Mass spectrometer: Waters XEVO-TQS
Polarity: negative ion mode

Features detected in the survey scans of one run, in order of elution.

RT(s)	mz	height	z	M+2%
319	305.180	1.5e6	-	-
322	121.186	1.9e6	-	-
324	218.115	2.1e6	-	-
327	223.557	2.1e6	-	-
329	296.346	2.2e6	-	-
329	292.249	1.9e6	-	-
329	127.909	1.6e6	-	-
332	211.841	2.0e6	-	-
332	223.877	1.9e6	-	-
332	206.335	1.9e6	-	-
335	121.058	2.0e6	-	-
335	120.930	1.9e6	-	-
335	95.064	1.7e6	-	-
335	223.493	1.6e6	-	-
337	298.650	2.1e6	-	-
337	127.845	2.0e6	-	-
337	313.054	1.9e6	-	-
337	218.179	1.8e6	-	-
340	140.457	2.1e6	-	-
340	214.210	2.0e6	-	-
340	232.967	1.9e6	-	-
343	301.275	2.0e6	-	-
343	478.915	1.6e6	-	-
345	298.394	1.8e6	-	-
345	225.669	1.5e6	-	-
348	293.145	2.1e6	-	-
348	314.206	2.0e6	-	-
348	221.700	1.5e6	-	-
348	222.020	1.4e6	-	-
351	301.467	2.2e6	-	-
351	256.078	1.8e6	-	-
353	217.731	2.1e6	-	-
353	221.764	2.0e6	-	-
353	304.092	1.6e6	-	-
353	136.872	1.3e6	-	-
356	297.370	1.5e6	-	-
358	477.699	1.9e6	-	-
358	298.650	1.6e6	-	-
358	450.750	1.3e6	-	-
358	225.477	1.2e6	-	-
